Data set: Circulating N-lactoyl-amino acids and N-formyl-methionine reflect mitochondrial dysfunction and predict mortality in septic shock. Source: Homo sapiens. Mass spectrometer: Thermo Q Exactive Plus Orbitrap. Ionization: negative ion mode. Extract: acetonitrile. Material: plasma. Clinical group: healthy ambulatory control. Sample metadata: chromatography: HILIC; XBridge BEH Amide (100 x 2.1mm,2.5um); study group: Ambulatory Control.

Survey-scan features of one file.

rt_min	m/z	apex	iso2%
4.45	212.091	3.6e5	-
4.45	210.932	1.7e5	-
4.45	220.029	1.6e5	-
4.45	188.046	1.2e5	-
4.45	233.026	9.7e4	-
4.45	200.043	8.4e4	-
4.45	172.062	8.2e4	-
4.45	195.064	8.1e4	-
4.45	157.037	8.0e4	-
4.45	106.041	5.5e4	-
4.45	116.018	4.6e4	-
4.45	235.023	4.4e4	-
4.45	272.883	3.9e4	-
4.45	114.031	3.5e4	-
4.45	176.039	3.5e4	-
4.45	169.929	3.3e4	-
4.45	228.065	3.1e4	-
4.45	242.985	2.8e4	-
4.47	146.966	1.6e5	-
4.47	174.041	1.3e5	-
4.47	305.018	8.6e4	-
4.47	146.082	7.9e4	-
4.47	156.965	6.1e4	-
4.47	211.098	4.8e4	-
4.47	94.030	4.3e4	-
4.47	292.846	3.6e4	-
4.47	179.021	3.3e4	-
4.49	116.973	4.2e5	-
4.49	218.020	1.6e5	-
4.49	152.996	1.5e5	-
4.49	194.046	6.6e4	-
4.49	227.129	6.4e4	-
4.49	260.078	4.8e4	-
4.49	135.971	4.1e4	-
4.49	198.976	3.7e4	-
4.49	300.084	3.1e4	-
4.49	232.890	2.8e4	-
4.51	304.044	1.2e5	-
4.51	211.083	1.1e5	-
4.51	255.035	7.8e4	-
4.51	253.120	7.2e4	-
4.51	264.086	6.0e4	-
4.51	175.025	5.8e4	-
4.51	250.987	5.8e4	-
4.51	339.964	5.3e4	-
4.51	309.100	4.7e4	-
4.51	76.959	4.3e4	-
4.51	157.050	4.0e4	-
4.51	297.979	3.1e4	-
4.53	137.036	6.0e5	-
4.53	260.024	4.8e5	-
4.53	283.079	3.9e5	-
4.53	189.067	2.0e5	-
4.53	282.006	1.9e5	-
4.53	93.046	1.8e5	-
4.53	311.116	1.5e5	-
4.53	249.079	1.3e5	-
4.53	252.089	1.1e5	-
4.53	293.105	8.6e4	-
4.53	220.083	6.1e4	-
4.53	306.042	3.4e4	-
4.53	141.012	3.3e4	-
4.55	74.025	6.8e5	-
4.55	130.051	6.5e5	-
4.55	142.051	3.9e5	-
4.55	206.002	3.5e5	-
4.55	279.089	3.4e5	-
4.55	173.994	1.7e5	-
4.55	118.970	1.5e5	-
4.55	215.104	1.3e5	-
4.55	100.041	1.2e5	-
4.55	207.999	1.1e5	-
4.55	300.112	8.7e4	-
4.55	278.093	8.2e4	-
4.55	233.057	6.3e4	-
4.55	176.036	6.1e4	-
4.55	138.019	5.9e4	-
4.55	165.034	4.9e4	-
4.55	202.030	4.8e4	-
4.55	176.057	3.5e4	-
4.55	256.934	2.9e4	-
4.57	77.021	7.6e5	-
4.57	150.040	3.4e5	-
4.57	145.014	3.3e5	-
4.57	146.046	2.5e5	-
4.57	311.062	2.2e5	-
4.57	199.059	1.9e5	-
4.57	230.047	1.7e5	-
4.57	188.036	1.4e5	-
4.57	285.094	1.4e5	-
4.57	120.997	1.2e5	-
4.57	159.011	1.2e5	-
4.57	203.037	1.1e5	-
4.57	233.021	1.1e5	-
4.57	365.120	8.9e4	-
4.57	201.989	8.8e4	-
4.57	109.041	8.4e4	-
4.57	173.026	8.4e4	-
4.57	340.125	7.8e4	-
4.57	155.046	7.5e4	-
